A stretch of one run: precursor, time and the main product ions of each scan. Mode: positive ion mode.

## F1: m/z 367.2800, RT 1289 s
95.110=38
109.118=42
121.079=34
123.112=45
135.129=58
149.121=311
151.101=47
165.169=38
189.144=167
203.189=41
223.194=35
245.212=232
265.291=233
295.318=37
297.258=65
311.239=179
349.413=999
350.353=44

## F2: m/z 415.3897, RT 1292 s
142.122=170
166.990=38
193.171=28
210.213=253
293.241=90
335.390=342
336.399=485
337.151=28
352.413=999
353.312=38
355.356=57
357.440=33
359.355=423
370.410=54
380.447=44
397.409=630
398.409=120
415.394=311

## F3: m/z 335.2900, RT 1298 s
109.139=55
123.157=97
137.138=49
149.137=59
193.205=78
195.204=49
209.233=53
221.258=45
223.250=75
233.297=44
237.261=57
251.259=79
261.265=40
265.298=77
289.326=81
299.371=140
317.393=999
318.312=125

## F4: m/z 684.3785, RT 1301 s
181.026=43
197.072=45
221.084=47
235.125=63
313.120=54
341.018=74
355.070=80
359.029=165
369.183=576
377.092=58
429.089=56
433.154=181
527.196=56
555.264=49
583.258=232
611.326=778
621.310=60
639.321=999

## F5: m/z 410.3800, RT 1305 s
278.251=40
279.253=47
280.205=39
308.339=39
335.404=50
336.407=41
350.403=85
351.366=83
352.410=615
353.422=194
354.322=124
365.449=249
366.445=34
374.458=89
375.385=39
391.470=354
392.458=999
393.442=192

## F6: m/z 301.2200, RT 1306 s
135.059=109
149.089=88
153.100=139
161.142=117
175.220=147
179.194=102
189.226=175
201.217=227
203.196=179
217.163=999
219.238=93
227.250=118
231.206=108
243.228=77
255.266=150
259.327=94
273.333=94
283.296=515

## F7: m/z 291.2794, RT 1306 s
95.126=55
123.085=157
135.038=120
149.160=82
153.184=36
167.214=45
180.174=23
193.246=162
207.236=150
217.259=169
235.268=154
272.333=39
273.328=999
274.279=59

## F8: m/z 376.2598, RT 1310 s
136.977=107
149.035=150
264.246=106
293.341=999
302.355=565
335.209=218
341.411=119
359.347=338
360.383=138

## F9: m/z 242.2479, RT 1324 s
63.005=38
71.066=100
85.109=104
97.116=115
140.178=154
140.983=209
154.155=62
155.847=111
182.219=873
183.228=467
185.164=91
186.230=93
206.245=288
208.206=175
210.112=158
213.267=80
214.149=40
225.199=999

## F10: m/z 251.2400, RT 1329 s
113.119=82
117.121=32
121.164=103
123.164=574
135.108=139
151.187=151
154.178=487
155.158=70
167.187=999
167.957=76
176.196=36
191.230=193
195.226=83
195.870=26
205.244=51
215.222=70
234.280=222

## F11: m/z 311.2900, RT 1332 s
109.134=85
121.089=37
135.084=45
137.138=70
149.121=67
151.163=207
165.214=149
169.163=44
177.207=68
179.181=68
193.225=43
219.252=61
253.314=31
255.320=51
279.337=726
283.327=37
293.326=999
294.166=52

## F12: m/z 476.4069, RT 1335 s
209.262=44
235.289=31
364.436=999
365.401=219

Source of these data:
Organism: Homo sapiens
Mass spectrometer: LTQ Orbitrap Velos
Study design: Lipidomics of primary human airway epithelial cells infected with icMERS-CoV or mock-infected, sampled over a 0-48 h time course. The study asks how the host lipid profile changes during coronavirus infection.
Sample: time: 12 h; material: primary human airway epithelial cells; treatment: icMERS-CoV infection; method: lipidomics LC-MS/MS positive mode, HSS T3 column, LTQ Orbitrap Velos
Study: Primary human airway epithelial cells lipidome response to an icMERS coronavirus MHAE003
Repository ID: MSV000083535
